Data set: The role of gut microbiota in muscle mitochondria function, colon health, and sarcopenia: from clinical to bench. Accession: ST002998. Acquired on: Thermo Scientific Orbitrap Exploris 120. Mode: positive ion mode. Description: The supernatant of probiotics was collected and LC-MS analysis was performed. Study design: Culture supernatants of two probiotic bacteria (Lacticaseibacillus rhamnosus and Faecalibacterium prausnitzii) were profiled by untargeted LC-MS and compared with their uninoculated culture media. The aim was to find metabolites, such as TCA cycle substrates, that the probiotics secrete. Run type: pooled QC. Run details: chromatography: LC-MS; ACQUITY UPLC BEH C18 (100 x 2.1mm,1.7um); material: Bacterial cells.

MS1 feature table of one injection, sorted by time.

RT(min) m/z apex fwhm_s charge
2.11 401.3 1.3e6 5 1
2.11 592.4 1.2e6 6 1
2.11 273.1 1.2e6 5 -
2.11 1106.6 1.1e6 3 -
2.11 1062.6 1.0e6 13 1
2.11 392.2 1.0e6 3 -
2.11 116.1 8.0e5 5 -
2.11 753.8 6.2e5 7 -
2.11 754.2 5.2e5 6 -
2.11 718.8 5.1e5 6 -
2.11 547.3 4.8e5 8 -
2.11 327.1 4.8e5 5 -
2.11 257.1 4.7e5 9 -
2.12 329.2 1.9e6 5 -
2.12 330.2 1.5e6 5 -
2.12 156.1 1.0e6 3 -
2.12 796.8 8.8e5 11 -
2.12 796.5 8.5e5 9 -
2.12 782.2 6.4e5 5 -
2.12 300.2 4.3e5 7 -
2.13 374.2 1.6e6 5 -
2.13 798.2 1.0e6 4 -
2.13 768.8 1.0e6 5 -
2.13 768.5 1.0e6 6 1
2.13 167.1 7.6e5 5 -
2.13 781.8 6.6e5 11 1
2.13 679.4 6.4e5 11 -
2.13 592.9 5.9e5 5 -
2.13 744.1 5.2e5 11 -
2.13 733.1 5.2e5 5 -
2.14 291.1 5.2e6 4 1
2.14 239.1 4.0e6 4 -
2.14 559.1 3.3e6 3 -
2.14 397.2 2.7e6 3 -
2.14 307.0 1.9e6 4 -
2.14 368.2 1.4e6 4 -
2.14 614.4 8.1e5 8 1
2.14 769.2 8.0e5 3 -
2.14 694.9 6.0e5 8 -
2.14 733.5 5.5e5 6 -
2.14 614.9 4.9e5 7 -
2.14 498.3 4.9e5 5 -
2.14 569.3 4.3e5 5 -
2.15 269.1 6.5e6 4 1
2.15 537.2 3.9e6 3 -
2.15 576.3 3.3e6 3 1
2.15 245.1 2.8e6 4 -
2.15 783.5 1.4e6 5 -
2.15 783.2 1.4e6 5 1
2.15 783.8 1.1e6 4 -
2.15 445.3 1.0e6 7 -
2.15 687.3 6.7e5 2 -
2.15 852.6 6.4e5 11 -
2.15 748.2 5.6e5 3 -
2.15 773.5 5.0e5 3 -
2.16 237.1 6.0e6 3 1
2.16 1150.7 1.1e6 3 1
2.16 324.2 1.0e6 5 -
2.16 608.8 8.3e5 8 -
2.16 572.8 5.1e5 8 -
2.17 636.3 5.8e6 4 1
2.17 346.2 4.5e6 9 1
2.17 798.2 2.2e6 3 -
2.17 811.5 1.3e6 9 -
2.17 811.2 9.4e5 10 -
2.17 797.2 8.7e5 11 -
2.17 616.8 8.2e5 5 1
2.17 885.2 6.0e5 4 -
2.17 759.2 5.9e5 8 -
2.17 870.9 5.4e5 4 -
2.17 609.3 5.2e5 4 -
2.17 590.3 4.9e5 5 -
2.17 787.8 4.9e5 9 -
2.18 322.2 5.3e6 3 -
2.18 812.5 3.7e6 3 1
2.18 406.2 3.5e6 3 -
2.18 449.3 2.6e6 4 1
2.18 813.2 2.4e6 3 -
2.18 840.9 2.1e6 9 -
2.18 564.3 1.9e6 7 1
2.18 173.1 1.8e6 3 -
2.18 575.8 1.7e6 6 -
2.18 658.3 1.6e6 6 1
2.18 798.5 1.5e6 5 -
2.18 826.2 1.5e6 8 -
2.18 597.9 1.5e6 8 -
2.18 825.9 1.5e6 7 1
2.18 797.8 1.4e6 6 1
2.18 826.5 1.4e6 8 -
2.18 811.8 1.4e6 7 -
2.18 840.5 1.4e6 9 -
2.18 1106.7 1.4e6 6 1
2.18 797.5 1.2e6 4 -
2.18 598.4 1.1e6 3 -
2.18 594.8 1.0e6 5 -
2.18 465.2 8.3e5 4 -
2.18 802.5 7.7e5 5 1
2.18 761.0 7.0e5 5 -
2.18 817.2 6.8e5 7 -
2.18 728.5 6.4e5 3 -
2.18 617.3 5.7e5 6 -
2.18 639.3 5.3e5 5 -
2.18 591.4 5.2e5 7 -
2.18 595.3 4.5e5 9 -
2.19 812.9 5.1e6 3 -
2.19 827.9 3.5e6 4 -
2.19 827.2 2.9e6 5 1
2.19 841.2 1.6e6 10 -
2.19 527.3 1.4e6 8 -
2.19 841.5 1.3e6 9 -
2.19 313.1 1.2e6 3 -
2.19 596.3 1.0e6 4 -
2.19 812.2 8.3e5 13 -
2.19 666.4 7.5e5 7 -
2.19 439.3 7.5e5 5 -
2.19 1194.7 6.9e5 10 -
2.19 788.5 5.6e5 5 -
2.19 789.5 5.6e5 3 -
2.19 788.2 4.9e5 7 1
2.19 750.5 4.7e5 3 -
2.19 874.3 4.6e5 3 -
2.19 788.8 4.6e5 3 -
2.21 277.1 3.5e6 3 -
2.21 657.4 1.7e6 5 -
2.21 550.3 1.0e6 3 -
2.21 613.4 7.0e5 5 -
2.21 666.9 5.3e5 5 -
2.21 165.1 4.9e5 6 -
2.21 803.2 4.7e5 5 -
2.22 827.5 2.7e6 5 1
2.22 440.2 8.7e5 3 -
2.22 387.3 8.3e5 9 -
2.22 259.2 6.3e5 5 -
2.22 171.1 5.1e5 8 -
2.23 320.2 3.1e6 4 -
2.23 275.1 1.2e6 3 -
2.23 688.4 1.1e6 5 -
2.23 487.3 9.9e5 5 -
2.23 623.3 8.0e5 5 1
2.23 72.1 7.8e5 3 -
2.23 818.5 6.8e5 11 -
2.24 842.2 5.5e6 5 1
2.24 841.9 4.2e6 5 1
2.24 842.5 4.1e6 3 -
2.24 479.3 3.1e6 3 -
2.24 869.9 2.4e6 3 1
2.24 870.2 2.1e6 6 -
2.24 855.5 2.0e6 8 -
2.24 230.1 1.6e6 3 -
2.24 855.2 1.6e6 6 -
2.24 856.2 1.4e6 4 -
2.24 532.3 1.2e6 7 -
2.24 701.4 9.4e5 8 -
2.24 701.9 9.1e5 7 -
2.24 364.2 9.1e5 5 -
2.24 847.2 9.0e5 7 1
2.24 724.0 8.9e5 7 -
2.24 817.8 6.3e5 6 1
2.24 710.4 5.9e5 5 -
2.24 818.2 5.6e5 4 -
2.25 409.2 7.0e6 3 -
2.25 871.6 7.0e6 3 -
2.25 124.0 6.7e6 3 -
2.25 404.1 6.1e6 3 -
2.25 856.9 6.0e6 3 -
2.25 871.9 5.5e6 3 -
2.25 856.5 5.3e6 3 1
2.25 871.2 5.2e6 3 1
2.25 857.2 4.7e6 4 -
2.25 884.9 2.1e6 6 -
2.25 885.2 2.0e6 6 -
2.25 870.6 1.8e6 5 -
2.25 855.9 1.8e6 4 -
2.25 199.1 1.4e6 3 -
2.25 643.4 1.3e6 4 -
2.25 620.4 1.3e6 6 -
2.25 723.4 1.3e6 6 1
2.25 529.2 1.3e6 6 -
2.25 279.2 1.0e6 3 -
2.25 833.2 9.6e5 7 -
2.25 457.3 9.0e5 6 -
2.25 574.3 8.8e5 5 -
2.25 832.5 8.2e5 5 -
2.25 847.5 6.7e5 4 -
2.25 284.1 6.5e5 5 -
2.25 378.2 4.6e5 10 -
2.25 752.5 4.3e5 3 -
2.26 213.1 2.7e6 5 -
2.26 619.9 2.2e6 7 -
2.26 832.9 8.8e5 3 -
2.26 896.6 6.2e5 5 -
2.26 832.2 6.0e5 10 -
2.28 886.6 5.3e6 5 -
2.28 607.9 3.7e6 4 -
2.28 885.6 1.8e6 6 -
2.28 1002.6 1.2e6 6 1
2.28 453.3 1.2e6 5 -
2.28 185.1 1.0e6 5 -
2.28 862.5 1.0e6 4 -
2.28 692.4 5.7e5 7 -
2.28 589.3 5.6e5 7 -
2.28 252.1 4.9e5 9 -
2.29 901.2 6.8e6 3 1
2.29 900.6 6.4e6 3 1
2.29 886.2 6.2e6 5 -
2.29 308.2 5.5e6 3 1
2.29 513.3 4.9e6 5 1
2.29 885.9 4.4e6 5 1
2.29 360.2 3.4e6 12 1
2.29 229.2 3.4e6 4 -
2.29 354.2 2.8e6 3 -
2.29 441.3 2.7e6 8 1
2.29 641.9 2.6e6 5 -
2.29 74.8 2.4e6 5 -
2.29 899.9 2.2e6 5 -
2.29 914.2 2.1e6 3 -
2.29 745.5 2.1e6 7 -
2.29 484.3 2.1e6 3 -
2.29 767.5 1.9e6 5 -
2.29 447.3 1.8e6 4 1
2.29 913.9 1.6e6 5 -
2.29 900.2 1.6e6 5 -
2.29 768.0 1.6e6 4 -
2.29 663.9 1.5e6 6 1
2.29 884.6 1.5e6 9 -
2.29 877.6 1.5e6 3 -
2.29 899.2 1.4e6 7 -
2.29 406.2 1.4e6 5 -
2.29 431.3 1.3e6 6 -
2.29 876.9 1.3e6 2 1
2.29 226.1 1.1e6 3 -
2.29 877.2 1.1e6 7 -
2.29 876.6 1.1e6 4 -
2.29 906.9 9.6e5 3 -
2.29 822.5 9.6e5 3 -
2.29 641.4 8.6e5 2 -
2.29 370.2 8.5e5 5 -
2.29 197.1 8.3e5 5 -
2.29 459.3 7.6e5 7 -
2.29 875.2 7.1e5 5 -
2.29 211.1 7.1e5 4 -
2.29 677.4 6.0e5 4 -
2.30 915.2 7.0e6 3 1
2.30 747.4 5.8e6 3 1
2.30 485.3 5.2e6 3 -
2.30 929.9 4.0e6 4 1
2.30 627.2 3.5e6 2 -
2.30 899.6 3.2e6 3 -
2.30 407.2 3.0e6 5 1
2.30 123.1 2.9e6 4 -
2.30 914.6 2.7e6 3 -
2.30 682.9 2.6e6 5 -
2.30 174.0 2.1e6 3 -
2.30 929.3 2.0e6 6 -
2.30 432.2 1.9e6 3 -
2.30 914.9 1.9e6 5 -
2.30 928.9 1.9e6 4 -
2.30 928.5 1.8e6 6 1
2.30 769.4 1.6e6 3 1
2.30 660.9 1.5e6 5 1
2.30 642.4 1.5e6 7 -
2.30 685.9 1.5e6 7 -
2.30 943.3 1.4e6 6 -
2.30 789.5 1.3e6 7 -
2.30 664.4 1.3e6 9 -
2.30 705.9 1.3e6 7 -
2.30 746.0 1.2e6 5 -
2.30 300.1 1.1e6 5 -
2.30 675.4 9.4e5 5 -
2.30 638.8 8.8e5 9 -
2.30 804.5 7.9e5 9 -
2.30 659.4 6.8e5 9 -
2.30 209.1 5.1e5 5 -
2.30 162.1 4.6e5 5 -
2.31 930.3 5.9e6 3 1
2.31 930.6 4.7e6 3 -
2.31 572.3 1.9e6 5 -
2.31 306.1 1.2e6 3 -
2.31 906.6 9.6e5 3 -
2.31 661.4 8.3e5 4 -
2.31 255.2 7.5e5 3 -
2.33 72.3 3.8e6 5 -
2.33 944.9 3.5e6 4 1
2.33 943.6 1.8e6 7 -
2.33 790.0 1.3e6 6 -
2.33 958.6 9.6e5 7 -
2.33 397.2 6.7e5 3 -
2.33 90.0 6.1e5 9 -
2.33 84.1 4.7e5 5 -
2.33 554.4 4.5e5 3 -
2.34 79.6 6.4e6 10 -
2.34 945.3 4.0e6 3 -
2.34 944.6 3.2e6 4 1
2.34 704.9 2.7e6 5 -
2.34 726.9 2.6e6 4 1
2.34 959.3 2.4e6 4 -
2.34 959.9 2.3e6 3 -
2.34 77.3 2.1e6 9 -
2.34 705.4 1.7e6 4 -
2.34 727.4 1.7e6 5 1
2.34 683.4 1.6e6 7 -
2.34 510.3 1.5e6 3 -
2.34 697.4 1.5e6 6 -
2.34 98.8 1.2e6 6 -
2.34 291.2 1.2e6 3 -
2.34 686.4 1.2e6 12 -
2.34 943.9 1.2e6 5 -
2.34 446.2 1.1e6 5 -
2.34 683.9 1.1e6 3 -
2.34 958.3 9.2e5 8 -
2.34 972.6 9.2e5 9 1
2.34 713.0 8.9e5 3 -
2.34 735.3 8.3e5 3 -
2.34 362.2 7.6e5 8 -
2.34 921.6 7.1e5 3 -
2.34 99.0 6.8e5 5 -
2.34 135.1 6.2e5 4 -
2.34 512.3 6.0e5 3 -
2.34 935.3 4.7e5 4 -
2.35 959.6 2.9e6 3 -
2.35 927.4 1.5e6 6 -
2.35 735.0 7.0e5 3 -
2.35 101.3 6.2e5 5 -
2.35 935.9 5.3e5 5 -
2.36 433.2 6.4e6 5 1
2.36 974.6 2.4e6 4 -
2.36 484.0 2.1e6 10 -
2.36 79.7 1.8e6 9 -
2.36 974.0 1.7e6 3 1
2.36 833.5 1.2e6 4 1
2.36 469.3 1.2e6 9 -
2.36 455.2 1.1e6 5 1
2.36 352.2 1.1e6 5 -
2.36 167.1 1.0e6 3 -
2.36 365.2 9.4e5 3 -
2.36 730.4 7.2e5 7 -
2.37 498.6 5.1e6 9 -
2.37 989.0 2.1e6 3 -
2.37 72.3 1.8e6 8 -
2.37 82.2 1.6e6 9 -
2.37 746.2 1.5e6 3 -
2.37 988.6 1.3e6 5 1
2.37 989.3 1.3e6 3 -
2.37 1003.6 1.0e6 4 -
2.37 729.9 8.8e5 7 -
2.37 834.0 8.4e5 9 -
2.37 1004.0 8.3e5 3 -
2.37 538.3 5.8e5 5 -
2.37 736.4 4.7e5 8 -
2.38 483.6 3.4e6 8 -
2.38 530.3 2.8e6 3 1
2.38 499.0 2.4e6 9 -
2.38 166.1 1.2e6 5 -
2.38 705.4 7.1e5 7 -
2.38 201.1 7.0e5 5 -
2.39 86.1 4.4e6 5 -
2.39 261.1 3.5e6 3 -
2.39 560.3 1.2e6 4 -
2.39 469.0 1.1e6 5 -
2.40 82.1 5.0e6 11 -
2.40 314.2 4.2e6 3 -
2.40 251.1 2.7e6 3 -
2.40 658.3 2.4e6 4 -
2.40 749.4 1.7e6 6 -
2.40 770.9 1.3e6 5 -
2.40 477.3 1.1e6 6 -
2.40 120.1 8.0e5 3 -
2.40 878.1 6.9e5 6 -
2.41 244.1 6.9e6 4 -
2.41 112.1 4.4e6 4 -
2.41 84.5 4.4e6 9 -
2.41 253.1 3.6e6 4 -
2.41 86.9 3.2e6 10 -
2.41 506.2 2.9e6 3 -
2.41 748.9 2.0e6 7 1
2.41 84.6 1.4e6 11 -
2.41 550.3 1.2e6 5 -
2.41 171.1 6.6e5 9 -
2.41 899.6 6.1e5 5 -
2.41 741.9 5.7e5 7 -
2.41 752.4 5.1e5 9 -
2.41 772.4 5.1e5 4 -
2.42 302.2 5.2e6 4 -
2.42 513.7 5.1e6 7 -
2.42 785.5 1.8e6 5 -
2.42 90.1 7.4e5 9 -
2.42 751.9 5.6e5 9 -
2.44 318.2 6.4e6 7 1
2.44 87.1 1.1e6 9 -
2.44 537.0 9.0e5 9 -
2.44 499.3 8.6e5 6 -
2.44 195.1 8.5e5 3 -
2.44 592.3 7.6e5 3 -
2.44 702.4 5.4e5 6 -
2.45 393.2 6.7e6 7 -
2.45 109.1 3.6e6 5 -
2.45 89.4 2.4e6 10 -
2.45 792.9 1.9e6 10 1
2.45 814.9 1.3e6 9 1
2.45 536.7 1.2e6 4 -
